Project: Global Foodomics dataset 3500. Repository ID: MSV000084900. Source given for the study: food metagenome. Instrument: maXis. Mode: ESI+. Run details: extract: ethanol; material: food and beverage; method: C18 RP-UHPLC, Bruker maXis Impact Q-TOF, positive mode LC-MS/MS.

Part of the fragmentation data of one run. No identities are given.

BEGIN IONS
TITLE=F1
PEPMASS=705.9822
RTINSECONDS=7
582.0142 10
602.0203 23
622.0267 7
643.9484 4
644.0092 100
645.0103 18
685.9573 6
705.9825 45
END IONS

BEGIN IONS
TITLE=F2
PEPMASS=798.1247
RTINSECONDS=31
160.0755 100
161.0785 13
177.1022 17
178.1068 3
622.0294 16
END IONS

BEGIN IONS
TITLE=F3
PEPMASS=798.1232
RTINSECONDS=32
160.0754 100
161.0785 12
177.1024 16
622.0282 15
END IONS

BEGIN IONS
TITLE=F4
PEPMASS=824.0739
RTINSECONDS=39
174.0906 5
186.0906 17
203.0529 100
203.1183 13
204.0566 7
204.1239 3
210.0512 2
622.0325 4
644.0107 35
645.0101 9
END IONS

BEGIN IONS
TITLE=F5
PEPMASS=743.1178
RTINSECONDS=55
105.0691 14
122.0971 18
123.0989 5
540.0052 3
622.0294 100
623.0312 11
624.0446 2
644.0112 2
705.9850 2
END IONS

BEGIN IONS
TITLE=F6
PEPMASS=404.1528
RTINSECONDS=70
129.1041 5
242.1003 8
287.1167 20
404.1516 100
END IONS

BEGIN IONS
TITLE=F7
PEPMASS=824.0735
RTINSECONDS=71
188.0699 17
189.0758 4
203.0532 100
204.0546 10
540.0031 4
622.0282 52
623.0406 5
644.0098 44
645.0125 14
END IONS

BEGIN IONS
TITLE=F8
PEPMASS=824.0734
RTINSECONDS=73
146.0589 6
188.0710 31
189.0724 7
203.0523 44
205.0963 19
622.0280 100
623.0355 9
624.0379 3
644.0114 23
645.0085 4
END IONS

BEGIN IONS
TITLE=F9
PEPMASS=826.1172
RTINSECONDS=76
146.0609 2
188.0709 34
189.0735 6
203.0527 27
205.0968 12
206.1015 2
622.0278 100
623.0311 14
624.0275 2
644.0102 11
END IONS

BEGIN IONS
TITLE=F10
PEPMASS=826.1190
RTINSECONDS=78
146.0593 3
188.0703 27
189.0729 4
203.0529 17
205.0974 12
622.0285 100
623.0318 14
624.0329 3
644.0114 8
END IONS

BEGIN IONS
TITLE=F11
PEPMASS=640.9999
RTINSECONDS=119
602.0198 100
END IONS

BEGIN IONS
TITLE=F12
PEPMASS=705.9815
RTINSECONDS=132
84.9604 7
342.9140 5
582.0245 5
602.0176 17
644.0084 100
645.0146 8
705.9822 42
END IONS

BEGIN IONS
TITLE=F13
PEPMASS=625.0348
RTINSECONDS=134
393.9713 2
455.9879 2
475.9939 2
477.9905 5
540.0057 11
558.0161 4
622.0285 100
623.0314 18
END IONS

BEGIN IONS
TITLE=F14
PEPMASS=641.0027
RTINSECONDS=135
602.0297 100
END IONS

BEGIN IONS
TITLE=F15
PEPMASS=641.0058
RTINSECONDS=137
602.0209 100
603.0306 28
END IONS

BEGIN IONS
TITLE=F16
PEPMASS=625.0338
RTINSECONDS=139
393.9703 3
475.9933 2
477.9893 4
540.0063 11
558.0162 4
622.0286 100
623.0317 18
END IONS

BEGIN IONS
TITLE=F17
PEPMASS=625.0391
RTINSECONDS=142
393.9708 2
455.9872 2
475.9932 2
477.9893 4
540.0066 11
558.0172 4
622.0286 100
623.0315 17
END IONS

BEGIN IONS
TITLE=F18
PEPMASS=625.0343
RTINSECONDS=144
393.9712 2
455.9884 2
475.9934 2
477.9897 5
540.0059 12
558.0168 4
622.0288 100
623.0314 18
END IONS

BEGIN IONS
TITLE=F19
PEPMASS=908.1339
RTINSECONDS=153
135.0033 4
185.0417 13
287.1106 100
288.1131 15
289.1149 4
644.0110 7
645.0130 3
END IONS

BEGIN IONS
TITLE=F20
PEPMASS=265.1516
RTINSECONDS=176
72.0818 6
117.0338 23
120.0818 9
123.0438 7
135.0797 5
145.0282 85
146.0312 8
149.0600 17
177.0545 100
178.0577 8
END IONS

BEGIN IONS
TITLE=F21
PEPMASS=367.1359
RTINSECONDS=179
120.0804 15
143.0021 3
163.0397 10
177.0572 3
185.0437 3
201.0099 4
204.0812 5
205.0477 4
237.0258 3
367.1352 100
END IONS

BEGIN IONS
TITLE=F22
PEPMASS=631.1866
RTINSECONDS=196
197.1259 50
279.0357 59
321.0449 47
344.1833 69
379.0997 29
467.1604 30
479.1333 100
571.2336 29
587.1952 34
622.0295 58
END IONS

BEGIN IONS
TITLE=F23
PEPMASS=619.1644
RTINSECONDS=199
331.9547 10
393.9711 22
413.9772 15
415.9727 12
455.9868 19
475.9934 22
477.9899 41
540.0054 100
558.0161 35
619.1645 8
END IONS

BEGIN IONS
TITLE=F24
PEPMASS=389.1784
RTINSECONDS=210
86.0969 5
120.0788 4
143.1198 4
147.0440 3
173.1285 4
207.0635 7
227.1235 6
327.1803 8
387.1669 4
389.1776 100
END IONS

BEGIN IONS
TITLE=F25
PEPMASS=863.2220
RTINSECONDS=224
347.0793 8
539.1438 5
644.0139 5
701.1702 16
702.1663 6
703.1685 5
861.2131 5
863.2217 100
END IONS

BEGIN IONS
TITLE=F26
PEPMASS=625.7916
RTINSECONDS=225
457.2057 14
457.7088 8
535.7611 34
536.2623 21
536.7626 7
540.0049 12
541.0103 11
622.0289 53
623.0317 100
624.0339 17
END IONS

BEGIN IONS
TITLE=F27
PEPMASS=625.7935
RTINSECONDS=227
393.9714 4
475.9935 3
477.9899 5
540.0049 10
541.0084 10
558.0167 4
559.0178 3
622.0288 55
623.0319 100
624.0333 18
END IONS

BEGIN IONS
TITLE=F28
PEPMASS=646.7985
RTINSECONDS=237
135.0796 29
149.0979 19
457.2066 100
457.7069 39
512.2424 31
526.7542 35
527.2566 23
542.2530 19
556.7653 24
644.0129 33
END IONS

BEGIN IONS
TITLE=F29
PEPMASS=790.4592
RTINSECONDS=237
255.2102 16
435.2757 11
592.3860 70
593.3870 34
754.4367 54
755.4404 38
756.4455 9
772.4515 100
773.4530 55
774.4572 13
END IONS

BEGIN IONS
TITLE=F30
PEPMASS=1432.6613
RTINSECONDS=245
145.0497 2
163.0597 2
430.3249 2
1030.5229 1
1048.5326 3
1108.5470 2
1372.6414 11
1373.6479 6
1374.6416 3
1432.6606 100
END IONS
